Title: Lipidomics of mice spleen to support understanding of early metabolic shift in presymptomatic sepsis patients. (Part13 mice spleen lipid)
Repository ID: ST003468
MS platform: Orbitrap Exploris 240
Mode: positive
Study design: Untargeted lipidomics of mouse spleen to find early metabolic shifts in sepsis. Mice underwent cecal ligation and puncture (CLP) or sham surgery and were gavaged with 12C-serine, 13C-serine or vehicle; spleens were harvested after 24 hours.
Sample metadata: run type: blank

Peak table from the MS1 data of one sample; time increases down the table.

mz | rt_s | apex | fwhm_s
839.626 | 219 | 7.4e4 | 47
643.820 | 219 | 5.0e4 | 59
312.326 | 220 | 1.1e5 | 4
1014.754 | 220 | 5.1e4 | 40
762.179 | 222 | 1.3e5 | 18
764.180 | 222 | 7.3e4 | 18
726.022 | 222 | 5.0e4 | 27
566.176 | 223 | 8.3e4 | 5
720.540 | 223 | 1.1e5 | 64
1043.274 | 223 | 6.8e4 | 66
739.887 | 224 | 1.1e5 | 44
549.149 | 224 | 5.9e4 | 3
778.584 | 225 | 1.2e5 | 46
995.234 | 225 | 8.2e4 | 4
643.151 | 225 | 7.9e4 | 41
1073.307 | 225 | 7.3e4 | 171
840.127 | 225 | 6.8e4 | 46
527.403 | 225 | 6.7e4 | 12
518.369 | 225 | 6.0e4 | 53
659.984 | 225 | 5.6e4 | 83
464.431 | 225 | 5.3e4 | 24
758.274 | 225 | 1.9e5 | 5
723.143 | 225 | 1.6e5 | 3
682.180 | 225 | 1.0e5 | 15
701.193 | 225 | 1.0e5 | 18
687.185 | 225 | 8.6e4 | 6
747.260 | 225 | 7.8e4 | 7
984.730 | 225 | 7.3e4 | 25
1013.751 | 225 | 7.1e4 | 30
623.804 | 225 | 6.5e4 | 11
721.543 | 225 | 5.7e4 | 30
716.519 | 225 | 5.3e4 | 38
631.895 | 225 | 5.3e4 | 5
729.225 | 225 | 5.3e4 | 4
535.837 | 225 | 5.1e4 | 27
980.278 | 225 | 5.1e4 | 65
541.450 | 225 | 5.0e4 | 54
833.509 | 225 | 4.9e4 | 9
792.570 | 225 | 4.8e4 | 27
759.569 | 226 | 1.4e5 | 58
685.185 | 226 | 1.1e5 | 3
686.183 | 226 | 1.0e5 | 5
315.093 | 226 | 6.2e4 | 3
1042.772 | 226 | 5.7e4 | 34
707.170 | 226 | 5.4e4 | 3
667.177 | 227 | 1.4e5 | 5
557.348 | 227 | 9.7e4 | 7
701.862 | 227 | 8.5e4 | 45
763.181 | 227 | 8.5e4 | 11
604.790 | 227 | 6.5e4 | 6
967.318 | 227 | 5.9e4 | 99
681.997 | 227 | 5.4e4 | 48
513.824 | 227 | 5.1e4 | 4
497.424 | 227 | 4.9e4 | 90
778.916 | 227 | 1.2e5 | 40
341.353 | 228 | 1.0e5 | 3
1101.817 | 228 | 4.8e4 | 34
806.243 | 229 | 7.3e4 | 7
701.527 | 230 | 1.2e5 | 60
1072.301 | 230 | 9.9e4 | 70
612.162 | 232 | 1.6e5 | 5
759.903 | 232 | 9.8e4 | 63
779.586 | 232 | 5.4e4 | 36
1072.797 | 232 | 4.8e4 | 30
797.929 | 235 | 9.4e4 | 59
1129.835 | 236 | 6.2e4 | 24
360.324 | 237 | 5.3e4 | 5
779.251 | 238 | 7.8e4 | 7
508.457 | 240 | 5.0e4 | 62
749.547 | 240 | 4.9e4 | 9
419.316 | 243 | 1.0e5 | 40
492.405 | 243 | 8.8e4 | 24
236.168 | 244 | 9.4e4 | 749
852.233 | 246 | 1.3e5 | 3
686.203 | 248 | 4.8e4 | 25
549.150 | 248 | 1.9e5 | 4
327.093 | 248 | 5.7e4 | 3
1071.793 | 249 | 6.2e4 | 70
519.139 | 250 | 1.4e5 | 6
1159.356 | 251 | 4.9e4 | 54
441.298 | 252 | 5.8e4 | 23
798.932 | 253 | 5.2e4 | 55
1100.814 | 254 | 5.3e4 | 40
672.130 | 259 | 9.3e4 | 16
595.372 | 259 | 5.2e4 | 65
992.742 | 260 | 6.7e4 | 87
817.276 | 261 | 9.4e4 | 29
744.224 | 261 | 5.0e4 | 21
798.263 | 262 | 1.2e5 | 52
654.211 | 262 | 7.6e4 | 4
300.062 | 262 | 6.8e4 | 7
301.059 | 262 | 5.0e4 | 8
837.292 | 264 | 1.1e5 | 31
837.627 | 264 | 7.6e4 | 32
964.709 | 264 | 5.6e4 | 61
356.071 | 264 | 5.0e4 | 20
633.093 | 265 | 6.9e4 | 7
673.131 | 265 | 6.5e4 | 13
529.333 | 265 | 5.8e4 | 4
617.160 | 266 | 7.8e4 | 9
